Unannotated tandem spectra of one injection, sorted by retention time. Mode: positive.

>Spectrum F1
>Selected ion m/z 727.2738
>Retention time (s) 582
M/Z  Abundance
147.1204  7
184.0755  18
327.2134  9
331.2177  5
340.2964  6
362.3134  6
367.2790  11
379.2701  5
381.3023  5
383.2253  5
385.1915  5
478.3297  6
538.4223  7
549.8898  8
551.9226  11
552.9193  5
558.8879  7
586.4999  7
588.5255  9
637.2936  9
659.2859  100
660.2850  28
661.2906  9
665.2633  8
682.4186  8
685.4401  17
686.4276  7
686.5386  5
687.4272  6
724.4742  6
724.7606  7
725.5157  7
727.2748  79

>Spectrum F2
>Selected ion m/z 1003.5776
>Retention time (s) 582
M/Z  Abundance
367.2813  8
368.2865  3
391.1607  3
659.2875  100
660.2911  40
661.2951  11
678.2966  3
685.4357  6
686.4335  3
828.4348  2
1003.5802  5

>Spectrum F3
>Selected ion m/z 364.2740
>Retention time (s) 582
M/Z  Abundance
109.1011  5
112.0316  8
123.1205  5
131.0017  7
149.0138  7
223.0487  15
227.0403  8
238.1531  11
240.9161  6
241.0427  5
248.9489  5
282.1831  5
300.8827  13
307.0898  10
309.2113  9
310.2158  8
327.2191  15
328.2242  6
343.2592  6
343.7676  4
345.2278  21
346.2353  6
347.2346  4
356.2570  5
362.2347  4
364.2743  100

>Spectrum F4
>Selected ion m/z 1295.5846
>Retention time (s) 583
M/Z  Abundance
308.2592  3
659.2203  3
659.2878  100
660.2935  35
661.2878  10
662.2928  4
677.2979  4
778.6453  4
932.4810  4
981.4842  4
1260.4794  4
1295.5752  12

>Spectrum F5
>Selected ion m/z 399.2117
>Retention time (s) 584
M/Z  Abundance
112.9941  6
141.9812  4
156.1372  3
189.1656  2
279.2024  3
281.2165  3
295.1982  3
297.2072  5
299.2299  8
299.8994  3
309.8875  5
313.2048  6
315.2101  4
317.2368  4
331.2134  6
334.0919  4
335.2452  5
337.1993  3
338.2087  2
345.2076  4
347.1364  3
355.2587  2
356.1409  5
363.1067  4
365.1443  13
365.6559  5
365.7999  3
366.2816  4
367.6510  4
372.8708  4
373.2698  5
376.6575  9
379.7787  3
380.2627  4
380.2937  4
399.2128  100

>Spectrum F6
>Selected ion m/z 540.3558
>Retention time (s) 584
M/Z  Abundance
147.1216  10
331.2192  4
399.9038  6
410.8489  3
423.2401  4
424.2299  5
460.5262  5
479.1340  5
483.2434  5
496.7892  4
505.2870  4
532.7347  5
537.6165  4
537.7040  4
538.3694  6
538.4047  5
540.3555  100

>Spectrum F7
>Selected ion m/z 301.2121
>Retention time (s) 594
M/Z  Abundance
91.0547  4
212.2414  5
212.9212  3
240.2407  12
257.2457  9
258.2529  11
259.2562  5
276.2663  9
280.1081  4
301.2129  100

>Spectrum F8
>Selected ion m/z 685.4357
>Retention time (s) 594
M/Z  Abundance
184.0716  5
295.1900  2
310.6922  2
331.2234  2
353.2667  2
381.2716  1
413.8644  2
422.8593  2
426.2564  1
426.8245  2
427.3162  3
444.2115  2
504.8160  2
518.4014  3
518.8885  2
558.9308  2
593.3919  2
619.5234  4
637.5160  2
641.3820  3
681.4881  3
682.4974  4
683.5063  4
685.4349  100

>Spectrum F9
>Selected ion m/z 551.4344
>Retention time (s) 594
M/Z  Abundance
103.0779  8
257.2447  12
258.2575  7
272.7154  10
285.2236  14
294.2379  11
295.1969  56
303.2394  7
313.2040  100
313.2775  10
314.2086  28
315.2175  10
317.1963  8
326.8857  11
331.2128  68
332.2156  34
349.2270  18
350.2388  13
399.4335  10
404.8369  8
413.3499  33
413.8319  18
414.3434  12
414.3718  10
419.1854  11
422.3499  20
422.8563  41
423.3589  10
425.8260  11
536.5060  13
549.3381  47
549.8917  7
551.4357  31

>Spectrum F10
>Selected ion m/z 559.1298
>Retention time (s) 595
M/Z  Abundance
191.1390  3
292.2645  4
301.2116  100
302.2154  26
303.2163  4
423.2015  2
428.7645  4
439.2627  3
468.3777  2
511.1276  2
517.2607  2
557.4281  2
557.5200  3
559.1279  45

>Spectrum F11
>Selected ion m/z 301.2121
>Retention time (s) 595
M/Z  Abundance
91.0549  11
148.0154  7
158.9127  7
179.9690  7
212.2400  5
212.9250  6
239.2317  6
240.1018  7
240.2450  9
258.2547  15
276.2503  7
299.1490  10
301.2114  100

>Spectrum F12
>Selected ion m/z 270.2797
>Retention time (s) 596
M/Z  Abundance
185.9052  7
212.6468  8
270.2798  100

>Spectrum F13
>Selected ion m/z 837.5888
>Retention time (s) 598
M/Z  Abundance
134.1005  4
146.9816  4
184.0699  4
536.2725  5
577.5316  4
650.5685  4
652.6030  5
669.4868  4
676.5988  6
725.8938  5
834.5719  4
835.5103  8
835.6624  7
837.5878  100

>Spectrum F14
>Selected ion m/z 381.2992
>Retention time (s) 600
M/Z  Abundance
100.9940  1
103.0234  1
112.0292  17
112.9905  1
114.0235  2
121.0352  2
131.0021  8
132.0032  2
134.9960  1
149.0110  4
167.0236  1
172.1141  1
223.0489  5
224.0484  1
245.1599  5
246.1558  3
247.1538  1
295.1961  1
313.2028  2
323.2243  5
324.2296  3
325.2246  1
331.2094  1
341.2380  5
341.3018  1
341.7775  1
342.2415  6
343.2512  1
346.2348  1
359.2444  4
360.2443  3
378.2927  6
378.7906  13
379.2915  12
379.7937  5
381.2991  100

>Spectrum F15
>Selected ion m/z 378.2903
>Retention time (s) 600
M/Z  Abundance
88.0200  1
95.0854  1
102.1003  1
103.0265  1
112.0281  23
112.9986  1
113.0303  1
121.0346  1
127.1304  1
130.9049  1
131.0025  6
132.0098  1
134.9924  1
149.0127  2
166.0734  1
223.0494  13
224.0540  1
225.0424  1
225.1021  1
241.0622  1
245.1605  13
247.1598  1
254.1683  1
265.9274  1
302.2294  1
323.2264  5
324.2272  1
341.0699  1
341.2358  12
341.3098  1
342.2406  4
353.3686  1
359.2507  7
360.2495  3
361.3050  1
378.2896  100

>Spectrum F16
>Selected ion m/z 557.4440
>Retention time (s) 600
M/Z  Abundance
112.0286  34
114.0264  3
121.0356  3
149.0100  3
223.0497  17
224.0501  4
245.1590  23
246.1625  4
323.2256  4
341.2339  2
359.2495  6
360.2446  2
378.2906  100
378.7922  43
379.2921  14
379.7948  3
380.2881  2
415.2674  7
557.4433  22

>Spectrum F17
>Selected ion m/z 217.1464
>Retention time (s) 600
M/Z  Abundance
95.0822  7
116.9907  8
123.1227  7
131.0011  100
149.0136  36
150.0129  5
167.0292  7
205.9488  8
208.1465  13
215.0881  8
217.1462  12

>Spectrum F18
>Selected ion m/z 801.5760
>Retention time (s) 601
M/Z  Abundance
131.0005  3
177.0100  3
184.0751  4
259.1223  3
323.2270  50
324.2289  12
325.2258  4
327.2112  3
341.2378  70
342.2420  22
343.2364  5
345.2284  3
359.2465  46
360.2507  12
367.2565  3
377.2517  3
379.2479  3
381.2955  4
397.2638  20
397.7631  5
398.2718  5
415.2743  14
416.2717  4
443.2674  100
443.3463  4
444.2713  30
445.2658  8
446.2779  3
447.2636  3
461.2786  11
462.2839  3
576.4127  3
755.5709  26
756.5666  11
799.6385  3
801.5763  31

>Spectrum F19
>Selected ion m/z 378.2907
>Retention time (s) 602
M/Z  Abundance
88.0175  1
95.0843  1
109.1011  1
112.0293  20
112.9958  1
113.0320  1
114.0267  1
121.0328  1
131.0014  8
149.0138  2
150.0207  1
153.0034  1
223.0496  8
224.0585  2
245.1597  11
246.1604  1
267.2672  1
323.2262  5
324.2276  1
341.2396  6
341.3059  1
342.2397  3
356.2764  1
359.2486  6
360.2506  2
363.2408  1
375.2843  1
378.2916  100

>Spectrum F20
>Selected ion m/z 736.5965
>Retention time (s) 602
M/Z  Abundance
184.0743  2
245.1603  9
378.2919  19
378.7923  8
379.2936  2
381.3008  100
382.3034  16
557.4462  16
557.9480  12
558.4481  4

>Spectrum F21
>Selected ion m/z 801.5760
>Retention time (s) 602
M/Z  Abundance
177.0104  7
184.0758  6
323.2273  59
324.2314  10
341.1935  4
341.2377  82
342.2396  17
359.2482  75
360.2525  12
363.2384  3
377.2672  7
378.2694  5
379.2469  4
397.2632  18
398.2641  5
415.2736  15
419.2859  4
425.2616  4
440.8281  4
443.2693  100
443.5055  5
444.2734  29
445.2719  12
446.2712  4
447.2666  4
449.2900  5
461.2761  12
576.9128  4
663.5294  5
682.5304  6
755.5735  25
755.7274  4
756.5667  15
757.5849  6
799.5676  4
801.5784  43

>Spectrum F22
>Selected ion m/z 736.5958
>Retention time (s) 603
M/Z  Abundance
184.0753  6
245.1611  8
378.2925  20
378.7928  12
379.2939  4
381.3010  100
382.3035  26
383.3057  2
557.4446  5
557.9457  4

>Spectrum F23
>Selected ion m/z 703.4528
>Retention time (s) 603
M/Z  Abundance
184.0736  23
226.1244  4
235.1248  3
299.1906  3
300.8777  5
337.2792  3
340.3315  4
341.3093  3
345.1771  5
355.0277  4
355.2563  4
358.2322  3
424.9163  4
464.3531  5
478.2700  4
520.9038  5
526.3915  14
526.8971  7
527.3938  3
527.8923  3
528.3790  4
528.8892  4
558.9329  3
561.4960  5
563.5269  3
564.5253  5
565.9202  3
566.4272  5
566.5526  20
567.5467  8
632.4719  4
659.2917  21
660.2916  16
661.2817  8
701.4480  4
703.4555  100

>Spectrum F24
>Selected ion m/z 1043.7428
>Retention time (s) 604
M/Z  Abundance
327.2269  17
380.0575  7
381.2960  5
681.5560  5
685.4325  100
686.4384  74
687.3216  56
687.4292  15
688.3282  21
688.4310  12
703.4473  9
999.7302  6

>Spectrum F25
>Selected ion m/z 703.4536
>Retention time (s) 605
M/Z  Abundance
111.1197  3
125.0027  7
184.0744  56
185.0759  2
280.3014  2
322.3064  3
339.2183  4
340.3140  3
343.2175  3
385.2659  3
417.8331  4
419.2090  2
420.1720  3
425.3106  4
425.7893  4
466.3611  4
476.8081  3
478.3282  3
522.7690  3
526.4014  3
526.8953  12
558.9155  3
563.5187  3
563.9097  3
564.4315  3
564.5358  3
566.5515  15
567.5620  3
569.3807  4
659.2889  7
660.2899  6
666.0901  3
699.4783  5
700.4668  3
701.4032  4
703.4564  100

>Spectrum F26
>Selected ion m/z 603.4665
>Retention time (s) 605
M/Z  Abundance
321.2110  47
322.2166  15
325.2025  8
339.2216  100
339.7929  7
340.2227  22
341.2126  5
357.2268  16
358.2370  7
359.2221  7
361.2194  7
425.3100  7
601.4573  12
601.5085  6
603.4605  29

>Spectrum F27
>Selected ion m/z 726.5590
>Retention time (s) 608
M/Z  Abundance
184.0748  6
207.0828  6
237.1710  4
264.2723  3
300.8908  3
359.3158  3
362.2646  5
362.7566  5
363.2596  4
365.3042  5
369.9943  4
370.2976  5
370.8031  9
371.1612  4
371.2710  9
371.7662  5
372.2696  5
381.2985  3
399.2938  9
400.2931  6
417.3118  4
473.3188  3
542.4882  8
543.9404  3
544.4312  3
549.4539  15
549.9594  7
550.4221  18
550.9178  17
551.4227  4
685.4385  100
686.4390  48
687.4464  13
688.4371  3
689.4336  3
726.5647  6

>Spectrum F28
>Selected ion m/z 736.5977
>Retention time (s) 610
M/Z  Abundance
245.1600  4
378.2914  31
378.7924  17
379.2925  6
381.3009  100
381.9490  2
382.3026  49
383.3034  4
557.4442  17
557.9449  12
558.4462  4

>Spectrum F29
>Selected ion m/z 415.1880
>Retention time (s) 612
M/Z  Abundance
112.0260  7
116.0528  13
172.1138  21
174.1155  8
210.0921  5
251.0263  7
269.0349  5
300.1515  5
324.1014  7
371.2755  7
378.7814  7
415.1861  100

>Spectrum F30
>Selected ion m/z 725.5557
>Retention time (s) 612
M/Z  Abundance
146.9825  8
207.0716  12
237.1642  9
240.0271  6
280.2645  7
300.8894  8
323.2249  5
362.2589  17
362.7592  7
370.3001  20
370.7980  10
371.2632  22
371.4008  5
371.7675  12
378.2785  10
380.2679  5
399.2914  14
418.1904  11
542.4877  26
543.4851  5
544.9150  7
545.3959  8
549.4554  34
549.9473  20
550.4224  35
550.9213  17
551.4240  8
679.5308  8
685.4316  100
686.4402  47
687.4330  12
688.4462  6
721.5721  6
723.6159  7
723.6943  5
725.5558  35

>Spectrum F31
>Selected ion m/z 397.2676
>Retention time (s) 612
M/Z  Abundance
103.0226  4
112.0284  7
131.0008  7
149.0110  5
167.0210  3
223.0489  6
225.0541  2
240.8751  2
245.1565  5
323.2272  12
324.2357  4
341.2344  12
341.7677  2
342.2385  5
359.2470  9
360.2475  3
377.2517  3
377.2812  2
378.2889  100
378.7915  50
379.2909  8
379.7911  5
380.2909  6
387.2887  4
390.3025  2
397.2732  3

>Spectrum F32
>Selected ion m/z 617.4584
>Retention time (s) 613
M/Z  Abundance
341.2404  9
557.4035  9
573.1956  9
617.4578  100

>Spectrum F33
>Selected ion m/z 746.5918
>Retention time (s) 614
M/Z  Abundance
123.1162  5
124.9970  5
146.9812  9
184.0737  100
185.0767  17
313.1927  9
313.2913  8
341.3105  4
342.3062  5
381.3001  13
382.2968  11
383.3009  13
384.3046  8
385.2353  10
386.2328  10
387.7825  7
419.2580  5
461.4295  7
564.9290  6
565.9105  5
566.4229  8
566.9243  4
567.4245  5
568.3684  7
568.4055  6
569.9182  6
570.9385  7
571.9035  9
603.5005  10
604.5217  11
605.5240  4
606.5470  5
742.5442  5
743.5084  5
744.5731  13
746.5938  27

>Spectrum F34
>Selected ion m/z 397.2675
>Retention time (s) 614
M/Z  Abundance
100.9879  2
112.0293  9
131.0017  10
149.0109  6
223.0462  15
259.2083  3
287.0938  2
323.2225  10
324.2295  4
341.2354  7
341.3192  4
341.3706  3
345.2307  4
359.2466  9
360.2456  3
377.2662  2
378.2885  100
378.7899  40
379.2886  10
379.7853  4
380.2848  4
387.3012  2
389.2690  2
390.8077  3
397.2713  4

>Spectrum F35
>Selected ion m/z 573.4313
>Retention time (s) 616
M/Z  Abundance
323.2270  6
331.2188  11
337.2116  8
342.8859  6
390.8717  9
391.2925  9
412.5044  8
442.8301  9
453.1997  7
460.8374  5
462.8159  8
515.6242  8
528.2364  8
530.3514  7
540.3763  8
571.3229  9
571.3875  9
571.4281  12
571.9243  5
573.4349  100

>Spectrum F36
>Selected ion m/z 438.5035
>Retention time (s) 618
M/Z  Abundance
324.8794  4
342.2327  3
438.5023  100

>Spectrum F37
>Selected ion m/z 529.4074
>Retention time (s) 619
M/Z  Abundance
260.9443  9
286.1050  8
299.2575  6
371.2765  8
371.7704  8
380.7708  15
453.1930  5
490.8228  5
509.3284  8
514.9757  6
527.4097  12
529.4047  100

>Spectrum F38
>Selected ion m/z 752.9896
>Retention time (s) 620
M/Z  Abundance
95.0873  11
121.0976  10
135.1155  7
146.9832  16
169.1992  11
184.0721  41
191.1803  10
337.2737  7
361.2716  19
362.2862  12
371.2543  14
380.2759  8
381.2946  30
385.2422  7
392.2720  10
393.3070  8
431.8793  11
478.3294  18
479.2722  11
479.9951  11
549.1063  10
550.4327  15
550.9278  8
551.4048  8
570.5186  8
573.4940  26
574.4905  9
611.5234  9
623.2029  8
691.1567  11
694.5104  9
695.5157  12
697.4634  10
698.4837  9
749.5255  29
752.9948  100

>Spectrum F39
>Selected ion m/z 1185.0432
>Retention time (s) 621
M/Z  Abundance
518.5901  7
522.5952  100
523.6003  35
524.6024  10
525.2929  6
525.6042  6
685.4508  5
703.4548  5
1185.0370  13

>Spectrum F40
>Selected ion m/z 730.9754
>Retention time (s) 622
M/Z  Abundance
69.0734  5
146.9830  10
166.0860  4
183.9169  5
184.0752  98
265.2497  7
339.3097  4
362.2582  9
365.2077  5
371.2619  25
371.3636  8
371.7637  11
372.2630  6
372.7748  5
380.2710  12
521.5056  5
530.3532  4
544.4906  11
545.5836  4
550.4162  21
550.5465  6
550.9200  8
551.4186  4
577.5254  6
588.5256  5
589.5397  5
593.5610  5
667.4893  5
668.4961  6
685.4355  5
686.4310  28
686.5254  6
687.4401  18
727.5511  7
728.5510  9
730.9761  100

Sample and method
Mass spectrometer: maXis
Method: C18 reversed-phase UPLC, maXis Q-TOF, positive ESI
Clinical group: chronic periodontitis
Time: day 14 (visit 2)
Data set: Periodontitis
